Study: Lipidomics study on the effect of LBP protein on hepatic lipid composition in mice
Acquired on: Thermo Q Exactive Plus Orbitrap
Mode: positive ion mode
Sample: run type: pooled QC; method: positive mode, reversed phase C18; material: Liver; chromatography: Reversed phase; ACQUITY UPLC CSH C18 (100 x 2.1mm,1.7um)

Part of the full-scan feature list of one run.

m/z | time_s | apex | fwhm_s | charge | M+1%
761.6562 | 707 | 2.5e6 | 8 | 1 | 41
879.7456 | 707 | 5.0e5 | 9 | 1 | 71
818.6451 | 708 | 9.5e5 | 8 | 1 | 64
1484.9259 | 709 | 4.1e6 | 8 | 1 | 84
776.6200 | 709 | 3.1e6 | 8 | 1 | 47
1506.9080 | 709 | 2.7e6 | 8 | 1 | 88
864.6501 | 709 | 1.7e6 | 8 | 1 | 56
1261.0424 | 709 | 1.4e6 | 7 | - | -
1501.9525 | 709 | 1.1e6 | 6 | 1 | 98
577.4833 | 709 | 5.6e5 | 6 | - | -
775.9408 | 709 | 5.4e5 | 5 | 2 | 86
746.6094 | 709 | 5.2e5 | 6 | 1 | 52
830.6525 | 711 | 1.8e6 | 6 | 1 | 49
1286.0538 | 711 | 1.0e6 | 6 | 1 | 83
363.2907 | 711 | 8.9e5 | 9 | 1 | 28
821.6544 | 712 | 7.8e6 | 8 | 1 | 50
831.6982 | 712 | 5.4e6 | 6 | 1 | 51
862.6335 | 712 | 2.7e6 | 6 | 1 | 57
645.5482 | 712 | 2.6e6 | 6 | 1 | 40
666.5830 | 712 | 1.1e6 | 5 | - | -
813.6874 | 712 | 1.0e6 | 6 | 1 | 61
853.6825 | 712 | 9.9e5 | 6 | 1 | 65
808.6696 | 712 | 9.7e5 | 6 | 1 | 53
644.6009 | 712 | 9.1e5 | 6 | 1 | 44
830.6088 | 712 | 8.4e5 | 6 | 1 | 51
889.6471 | 712 | 5.3e5 | 10 | - | -
690.6072 | 713 | 9.6e6 | 6 | 1 | 50
683.5048 | 713 | 7.5e6 | 8 | 1 | 43
648.5597 | 713 | 2.5e6 | 6 | 1 | 48
653.5153 | 713 | 2.3e6 | 6 | 1 | 47
1312.0697 | 713 | 1.1e6 | 5 | 1 | 89
676.5905 | 713 | 7.5e5 | 6 | 1 | 43
735.5180 | 713 | 5.2e5 | 5 | - | -
603.4991 | 715 | 7.9e6 | 6 | 1 | 40
598.5437 | 715 | 6.6e6 | 6 | 1 | 38
805.6823 | 715 | 5.3e6 | 6 | 1 | 51
824.6166 | 715 | 2.5e6 | 8 | 1 | 49
619.4735 | 715 | 1.1e6 | 6 | 1 | 41
626.5733 | 715 | 1.1e6 | 5 | 1 | 39
299.2592 | 715 | 9.6e5 | 114 | - | -
563.5057 | 715 | 8.0e5 | 8 | 1 | 36
704.5871 | 715 | 6.8e5 | 5 | - | -
844.6215 | 715 | 6.3e5 | 5 | - | -
1248.0392 | 715 | 6.2e5 | 6 | 1 | 103
1440.1812 | 715 | 4.7e5 | 5 | - | -
772.5888 | 716 | 1.2e7 | 6 | 1 | 53
804.5936 | 716 | 6.8e6 | 6 | 1 | 51
866.6672 | 716 | 3.6e6 | 6 | 1 | 49
794.5706 | 716 | 2.1e6 | 8 | 1 | 48
644.5650 | 716 | 2.0e6 | 6 | - | -
627.5386 | 716 | 1.6e6 | 9 | 1 | 36
827.6656 | 716 | 1.5e6 | 6 | - | -
826.5751 | 716 | 1.3e6 | 6 | 1 | 50
888.6483 | 716 | 6.3e5 | 6 | - | -
672.5968 | 716 | 6.3e5 | 6 | - | -
1265.8517 | 716 | 4.8e5 | 6 | 1 | 57
709.5435 | 716 | 4.3e5 | 5 | - | -
338.3429 | 716 | 4.2e5 | 45 | - | -
816.5522 | 716 | 4.2e5 | 8 | 1 | 57
780.5935 | 717 | 1.2e7 | 6 | 1 | 53
649.5203 | 717 | 2.7e6 | 6 | 1 | 50
802.5757 | 717 | 2.5e6 | 8 | 1 | 45
596.6006 | 717 | 2.1e6 | 7 | 1 | 38
852.6507 | 717 | 1.0e6 | 6 | - | -
1197.8016 | 717 | 6.4e5 | 5 | 1 | 72
824.5583 | 717 | 4.8e5 | 8 | 1 | 63
748.6248 | 718 | 9.0e6 | 7 | 1 | 44
624.5593 | 718 | 7.6e6 | 7 | 1 | 46
645.4886 | 718 | 1.8e6 | 7 | 1 | 44
652.5909 | 718 | 1.3e6 | 8 | 1 | 39
770.6065 | 718 | 1.2e6 | 8 | 1 | 71
675.5358 | 718 | 8.2e5 | 5 | - | -
670.5801 | 718 | 5.6e5 | 5 | - | -
589.5213 | 718 | 5.5e5 | 8 | 1 | 43
794.6453 | 718 | 4.8e5 | 7 | - | -
325.2748 | 718 | 4.3e5 | 9 | - | -
629.5146 | 720 | 9.1e6 | 7 | 1 | 42
754.5779 | 720 | 4.6e5 | 8 | - | -
850.6720 | 723 | 1.2e6 | 8 | 1 | 65
568.5684 | 723 | 1.1e6 | 8 | 1 | 42
1171.7839 | 723 | 7.8e5 | 7 | 1 | 64
590.5512 | 723 | 6.2e5 | 7 | - | -
1149.8030 | 723 | 4.5e5 | 5 | 1 | 60
799.6720 | 724 | 7.8e6 | 8 | 1 | 50
774.6371 | 724 | 3.1e6 | 6 | 1 | 55
822.6570 | 724 | 8.1e5 | 7 | 1 | 29
733.5200 | 724 | 4.6e5 | 7 | 1 | 36
714.6068 | 725 | 6.4e6 | 6 | 1 | 52
480.5157 | 725 | 5.7e6 | 7 | 1 | 34
707.5043 | 725 | 5.4e6 | 7 | 1 | 49
717.5450 | 725 | 2.5e6 | 7 | 1 | 53
712.5895 | 725 | 2.2e6 | 7 | - | -
713.5903 | 725 | 1.7e6 | 7 | - | -
1206.7970 | 725 | 1.2e6 | 9 | 1 | 73
916.6820 | 725 | 9.0e5 | 7 | 1 | 52
1211.7527 | 725 | 8.8e5 | 11 | 1 | 67
846.6388 | 725 | 6.0e5 | 7 | - | -
824.6560 | 727 | 5.0e6 | 7 | 1 | 55
806.6094 | 727 | 2.3e6 | 7 | 1 | 57
738.6280 | 727 | 1.0e6 | 12 | 1 | 51
